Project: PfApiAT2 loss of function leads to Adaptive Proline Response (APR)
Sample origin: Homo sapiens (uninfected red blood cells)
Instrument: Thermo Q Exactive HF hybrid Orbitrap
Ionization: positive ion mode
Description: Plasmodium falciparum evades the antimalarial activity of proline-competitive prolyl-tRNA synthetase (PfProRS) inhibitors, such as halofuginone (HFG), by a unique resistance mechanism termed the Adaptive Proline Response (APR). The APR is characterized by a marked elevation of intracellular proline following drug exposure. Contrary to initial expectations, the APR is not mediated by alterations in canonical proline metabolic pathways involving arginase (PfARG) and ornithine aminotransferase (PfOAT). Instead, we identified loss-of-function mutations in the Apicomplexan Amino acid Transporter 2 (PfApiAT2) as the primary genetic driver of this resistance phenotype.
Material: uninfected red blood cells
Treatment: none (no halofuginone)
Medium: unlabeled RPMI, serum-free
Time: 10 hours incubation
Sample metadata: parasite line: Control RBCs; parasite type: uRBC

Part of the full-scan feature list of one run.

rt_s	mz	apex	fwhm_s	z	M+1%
640	118.065	7.6e5	21	-	-
640	102.128	2.1e6	2	-	-
640	72.081	2.6e5	2	-	-
641	75.100	1.2e6	2	-	-
642	124.087	6.2e5	2	-	-
643	143.154	3.7e5	87	-	-
643	187.218	3.1e5	6	-	-
643	102.128	2.1e6	3	-	-
644	72.081	3.1e5	5	-	-
645	186.214	5.5e5	9	-	-
646	187.218	2.8e5	2	-	-
646	102.128	2.1e6	2	-	-
647	102.128	2.2e6	3	1	8
647	186.213	6.2e5	8	-	-
647	100.112	2.9e5	11	-	-
648	214.100	3.5e5	24	-	-
648	72.081	2.7e5	2	-	-
648	187.218	2.9e5	6	-	-
649	124.087	6.4e5	10	-	-
651	102.128	2.1e6	3	-	-
652	176.128	6.9e5	7	1	11
652	72.081	4.7e5	4	-	-
653	186.213	5.5e5	3	-	-
653	187.218	2.5e5	1	-	-
656	102.128	2.2e6	7	-	-
656	75.100	1.1e6	1	-	-
656	112.112	4.8e5	4	-	-
656	212.104	2.2e6	5	1	7
657	83.060	3.6e5	20	-	-
657	187.218	2.7e5	3	-	-
657	186.213	5.7e5	6	-	-
657	129.139	2.7e6	5	-	-
657	214.079	3.3e5	27	-	-
658	118.086	1.6e6	2	-	-
659	118.065	7.3e5	19	-	-
659	187.218	2.8e5	5	-	-
659	72.081	9.2e5	11	-	-
660	118.086	1.5e6	3	-	-
660	124.087	6.3e5	14	-	-
660	123.594	8.8e5	2	-	-
661	102.128	2.0e6	1	-	-
662	125.986	1.2e6	13	-	-
663	100.112	3.1e5	42	-	-
663	214.100	3.1e5	7	-	-
663	187.218	2.8e5	2	-	-
663	112.112	7.0e5	11	1	15
664	118.086	1.5e6	3	-	-
665	214.100	2.9e5	1	-	-
665	187.218	2.7e5	2	-	-
665	146.154	2.5e5	20	-	-
666	130.142	2.7e5	15	-	-
666	186.213	6.0e5	27	-	-
667	186.215	5.8e5	7	-	-
667	214.099	2.7e5	3	-	-
667	102.128	2.1e6	2	-	-
668	102.128	2.0e6	1	-	-
669	125.986	1.2e6	5	-	-
669	72.081	9.3e5	2	-	-
669	186.215	5.2e5	4	-	-
669	146.160	2.9e5	31	-	-
669	187.218	2.7e5	4	-	-
670	214.079	3.6e5	34	-	-
670	146.159	2.7e5	36	-	-
670	72.081	9.3e5	3	-	-
672	187.218	2.7e5	2	-	-
672	102.128	2.2e6	6	-	-
672	484.276	2.0e6	5	1	26
672	118.086	1.6e6	2	-	-
672	125.986	1.4e6	21	-	-
672	112.112	9.2e5	7	-	-
672	188.228	7.5e5	265	-	-
672	147.162	4.5e5	45	-	-
672	123.081	2.6e5	91	-	-
673	75.100	1.1e6	1	-	-
673	243.645	5.6e5	6	2	16
673	214.099	2.9e5	9	-	-
675	187.218	3.2e5	3	-	-
676	118.086	1.6e6	6	-	-
676	130.142	2.7e5	18	-	-
676	245.233	3.3e5	11	1	17
676	72.081	9.3e5	10	1	6
676	112.112	6.4e5	6	-	-
677	124.087	6.2e5	5	-	-
678	187.218	2.5e5	2	-	-
679	214.100	3.4e5	20	-	-
680	102.128	1.9e6	2	-	-
680	187.218	2.8e5	3	-	-
681	102.128	2.0e6	4	-	-
681	75.100	1.2e6	3	-	-
681	118.086	1.6e6	2	-	-
681	112.112	6.9e5	3	-	-
682	187.218	3.2e5	3	-	-
682	129.102	9.3e5	3	1	7
683	124.087	5.5e5	3	-	-
684	124.087	5.7e5	4	-	-
684	186.214	5.5e5	10	-	-
684	187.218	2.7e5	2	-	-
685	118.086	1.5e6	4	-	-
686	102.128	2.1e6	7	-	-
686	72.081	8.9e5	8	-	-
686	107.070	3.9e5	46	-	-
686	83.060	3.6e5	81	-	-
687	147.169	1.8e6	1	-	-
687	118.086	1.3e6	1	-	-
688	184.073	1.1e6	21	-	-
688	129.139	2.6e6	6	-	-
688	124.087	5.4e5	2	-	-
688	130.086	3.3e5	5	-	-
689	187.218	2.9e5	5	-	-
689	215.148	2.9e5	5	-	-
690	214.647	1.2e6	6	1	4
690	214.099	2.8e5	7	-	-
690	186.213	5.9e5	9	-	-
690	214.079	3.3e5	10	-	-
691	161.165	5.0e5	12	-	-
692	75.100	1.1e6	1	-	-
692	72.081	8.2e5	5	-	-
692	118.086	1.5e6	2	-	-
693	124.087	4.9e5	8	-	-
693	187.218	2.6e5	2	1	22
693	186.213	5.6e5	7	-	-
693	118.086	1.4e6	1	-	-
694	214.100	3.0e5	5	-	-
695	75.100	9.6e5	2	-	-
695	187.218	3.2e5	3	-	-
695	102.128	1.9e6	2	-	-
695	125.986	1.1e6	5	-	-
696	72.081	7.1e5	9	-	-
697	118.086	1.4e6	3	-	-
697	118.065	7.8e5	30	-	-
697	186.213	6.3e5	4	-	-
697	252.163	2.1e6	5	2	29
697	102.128	1.9e6	1	-	-
698	187.218	2.9e5	2	-	-
699	125.986	1.1e6	7	-	-
699	186.213	5.6e5	6	-	-
699	129.139	2.2e6	6	-	-
699	75.100	9.9e5	2	-	-
699	84.960	4.9e5	12	-	-
699	214.100	3.1e5	3	-	-
700	147.612	2.7e5	6	-	-
700	102.128	1.9e6	3	-	-
700	187.218	2.8e5	3	-	-
701	186.214	6.1e5	5	-	-
701	229.154	3.7e5	6	1	13
701	118.086	1.4e6	3	-	-
701	214.099	3.0e5	8	-	-
702	162.112	2.5e5	30	-	-
703	186.213	5.2e5	5	-	-
703	422.128	9.7e5	32	-	-
703	243.157	3.2e5	5	-	-
704	102.128	1.9e6	4	-	-
704	75.100	1.2e6	5	-	-
704	84.960	4.9e5	7	-	-
705	187.218	3.0e5	8	-	-
706	422.629	5.1e5	31	-	-
706	125.986	1.1e6	6	-	-
706	129.139	2.0e6	7	-	-
706	72.081	6.8e5	3	-	-
708	72.081	5.7e5	3	-	-
708	214.100	3.0e5	11	-	-
708	75.100	1.1e6	1	-	-
708	100.112	2.7e5	19	-	-
709	118.086	1.5e6	16	-	-
709	214.100	3.7e5	8	-	-
710	186.213	5.9e5	11	-	-
711	125.986	1.1e6	2	-	-
711	72.081	6.4e5	7	-	-
712	229.087	4.4e5	5	-	-
712	124.087	4.2e5	1	-	-
712	187.218	2.8e5	4	-	-
713	124.087	4.3e5	1	-	-
713	118.065	7.5e5	16	-	-
714	186.213	6.6e5	9	-	-
714	129.139	2.0e6	2	-	-
714	112.112	5.1e5	38	-	-
714	457.168	3.9e5	6	-	-
716	187.218	3.2e5	9	-	-
717	125.986	1.2e6	10	-	-
717	370.252	7.9e5	7	1	13
717	730.835	3.1e5	2	-	-
717	129.139	1.6e6	6	-	-
718	186.214	5.4e5	8	-	-
718	730.692	2.6e5	4	-	-
719	141.000	2.1e6	355	-	-
719	160.023	3.4e5	130	-	-
719	214.100	3.1e5	6	-	-
719	102.128	1.7e6	4	-	-
719	84.960	4.6e5	38	-	-
719	214.081	3.2e5	18	-	-
719	186.213	6.4e5	9	-	-
719	114.092	3.9e5	191	-	-
721	75.100	1.0e6	2	-	-
721	793.974	4.4e5	1	-	-
722	125.986	1.1e6	3	-	-
722	473.119	6.7e5	7	1	21
722	794.116	3.2e5	6	-	-
723	102.128	1.7e6	3	-	-
724	214.099	3.5e5	30	-	-
725	118.065	7.4e5	2	-	-
725	187.218	2.5e5	3	-	-
726	75.100	1.2e6	6	-	-
726	125.986	1.1e6	3	-	-
728	187.218	2.9e5	3	-	-
729	118.086	1.5e6	2	-	-
729	214.079	3.6e5	43	-	-
729	118.065	7.1e5	11	-	-
729	186.213	6.4e5	8	-	-
730	118.086	1.4e6	2	-	-
731	100.112	2.6e5	11	-	-
731	187.218	2.5e5	3	-	-
731	107.070	4.0e5	93	-	-
733	102.128	1.8e6	5	-	-
733	125.986	1.2e6	22	-	-
733	167.013	7.6e5	115	1	8
733	186.213	6.6e5	8	-	-
733	124.087	4.6e5	13	-	-
734	202.216	2.8e6	277	-	-
734	129.139	1.7e6	28	-	-
734	187.218	3.5e5	2	-	-
736	187.218	2.6e5	2	1	19
736	124.087	4.1e5	6	-	-
738	118.086	1.5e6	5	-	-
738	187.218	2.7e5	2	-	-
739	74.098	2.8e5	3	-	-
739	186.215	5.3e5	5	-	-
740	187.218	3.1e5	6	-	-
740	102.128	1.8e6	7	-	-
740	72.081	4.7e5	8	-	-
741	186.213	6.0e5	10	-	-
742	118.086	1.5e6	5	-	-
742	124.087	4.0e5	2	-	-
745	124.087	4.2e5	2	-	-
745	187.218	2.5e5	2	-	-
745	118.065	7.1e5	9	-	-
746	215.088	3.0e5	271	-	-
746	124.087	3.5e5	1	-	-
747	84.960	4.3e5	7	-	-
747	102.128	1.8e6	1	-	-
747	124.087	4.0e5	2	-	-
747	214.100	3.8e5	23	-	-
747	187.218	2.8e5	2	-	-
747	186.213	6.1e5	7	-	-
748	124.087	4.2e5	4	-	-
749	100.112	2.5e5	13	-	-
750	102.128	1.7e6	3	-	-
751	163.133	1.9e6	295	-	-
751	102.128	1.7e6	2	-	-
751	72.081	5.0e5	9	-	-
751	187.218	3.0e5	3	-	-
751	187.218	3.0e5	3	-	-
752	102.128	1.7e6	3	-	-
752	118.086	1.4e6	8	-	-
752	124.087	4.0e5	2	-	-
753	216.096	2.5e5	60	1	18
753	84.960	4.3e5	13	-	-
754	186.232	4.3e5	8	-	-
755	104.107	4.5e5	7	-	-
755	124.087	3.2e5	1	-	-
755	187.218	2.7e5	2	-	-
755	118.086	1.3e6	2	-	-
755	72.081	4.4e5	3	-	-
755	118.065	7.3e5	5	-	-
755	83.060	3.5e5	11	-	-
757	129.139	1.2e6	7	-	-
757	75.100	1.1e6	3	-	-
757	186.213	5.9e5	14	-	-
757	72.081	4.6e5	1	-	-
758	124.087	4.3e5	6	-	-
758	129.139	1.3e6	2	-	-
760	118.086	1.6e6	5	-	-
760	129.139	1.3e6	3	-	-
760	125.986	1.2e6	14	-	-
760	186.213	7.2e5	26	-	-
760	187.219	3.3e5	2	1	18
760	112.112	3.1e5	12	-	-
760	249.184	2.7e5	82	-	-
760	214.100	3.2e5	9	-	-
761	75.100	9.1e5	2	-	-
761	187.218	2.5e5	3	-	-
762	124.087	3.6e5	9	1	13
763	118.086	1.2e6	1	-	-
763	214.100	3.0e5	3	-	-
763	186.215	6.5e5	6	-	-
764	118.065	7.1e5	11	-	-
765	760.867	4.6e5	2	-	-
765	102.128	1.2e6	2	-	-
766	684.580	4.5e5	6	-	-
766	214.079	3.6e5	56	-	-
766	762.975	3.5e5	1	-	-
766	760.310	7.6e5	7	-	-
767	760.422	1.3e6	6	-	-
767	760.533	1.1e6	6	-	-
767	684.681	3.9e5	7	-	-
767	684.380	3.8e5	6	2	57
767	684.781	3.0e5	5	-	-
767	684.480	4.8e5	5	-	-
767	760.644	7.9e5	8	-	-
767	214.081	4.4e5	10	-	-
767	760.978	3.7e5	3	-	-
768	760.756	6.1e5	7	-	-
769	760.199	4.4e5	8	-	-
769	186.218	1.1e6	6	-	-
769	214.085	6.0e5	6	-	-
769	84.960	4.1e5	5	-	-
769	187.218	2.6e5	2	-	-
770	124.087	3.3e5	1	-	-
770	217.088	2.9e5	218	-	-
771	118.065	6.9e5	11	-	-
772	118.086	1.2e6	5	-	-
773	72.081	3.3e5	6	-	-
773	214.099	3.4e5	11	-	-
774	84.960	4.4e5	28	-	-
774	214.081	2.9e5	8	-	-
775	187.218	2.7e5	4	-	-
775	129.139	9.8e5	10	-	-
778	187.218	2.7e5	3	-	-
778	72.081	3.9e5	5	-	-
779	124.087	3.7e5	8	1	9
779	118.086	1.3e6	2	-	-
780	72.081	3.5e5	3	-	-
780	214.100	3.4e5	9	-	-
780	187.218	2.5e5	2	-	-
781	125.986	1.0e6	13	-	-
781	118.065	6.6e5	3	-	-
781	186.213	5.9e5	6	-	-
781	200.201	2.5e5	257	-	-
781	203.223	2.3e6	42	-	-
781	118.086	1.4e6	3	-	-
781	129.139	1.1e6	26	-	-
781	149.023	3.2e5	45	-	-
783	124.087	3.5e5	8	-	-
783	187.218	2.8e5	6	-	-
784	102.128	1.5e6	1	-	-
784	214.081	3.1e5	7	-	-
784	118.086	1.3e6	5	-	-
785	72.081	4.0e5	30	-	-
786	75.100	9.0e5	2	1	4
787	125.986	9.7e5	4	-	-
788	83.060	3.2e5	56	-	-
788	104.107	6.7e5	13	-	-
788	141.958	7.5e5	67	-	-
789	187.218	2.6e5	5	-	-
789	124.087	3.3e5	5	-	-
789	75.100	7.8e5	2	-	-
790	125.986	1.0e6	3	-	-
793	118.086	1.4e6	5	-	-
794	186.213	5.5e5	13	-	-
794	102.128	1.6e6	7	-	-
794	217.107	4.3e5	248	-	-
794	187.218	2.5e5	3	-	-
795	159.969	3.9e5	66	-	-
795	186.233	2.5e5	48	-	-
795	124.087	3.7e5	8	-	-
795	214.079	3.6e5	10	-	-
797	118.086	1.5e6	7	-	-
797	75.100	1.0e6	6	-	-
797	118.065	7.3e5	16	-	-
798	204.226	2.9e5	41	-	-
799	131.163	5.6e5	1	-	-
800	125.986	1.0e6	7	-	-
800	75.100	8.9e5	2	1	4
800	187.218	2.8e5	5	-	-
800	74.098	3.4e5	3	-	-
800	296.045	2.6e5	40	-	-
800	280.187	1.4e6	9	-	-
800	112.112	2.5e5	14	-	-
800	118.065	6.7e5	8	-	-
800	186.213	5.8e5	8	-	-
801	102.128	1.6e6	4	-	-
801	214.100	3.5e5	29	-	-
801	75.100	9.4e5	1	-	-
801	141.958	8.3e5	30	1	6
801	187.218	3.1e5	2	-	-
802	186.213	6.3e5	11	-	-
802	118.086	1.4e6	3	-	-
802	186.214	4.7e5	4	-	-
802	84.960	4.6e5	8	-	-
802	124.087	3.7e5	1	-	-
802	187.218	2.8e5	3	-	-
804	118.086	1.3e6	2	-	-
804	129.139	8.2e5	8	-	-
804	124.087	3.2e5	11	-	-
804	104.107	7.5e5	9	1	8
804	125.986	1.1e6	6	-	-
804	144.982	4.2e5	44	-	-
805	187.218	2.9e5	4	-	-
805	102.128	1.6e6	3	-	-
805	186.228	5.3e5	31	-	-
806	118.086	1.3e6	3	-	-
807	186.213	6.2e5	9	-	-
808	75.100	9.8e5	6	-	-
808	214.079	3.5e5	17	-	-
808	84.960	4.0e5	4	-	-
808	118.086	1.2e6	6	-	-
809	118.065	6.6e5	7	-	-
809	214.080	3.7e5	17	-	-
809	186.214	4.2e5	6	-	-
811	187.218	2.5e5	1	-	-
813	84.960	4.0e5	9	-	-
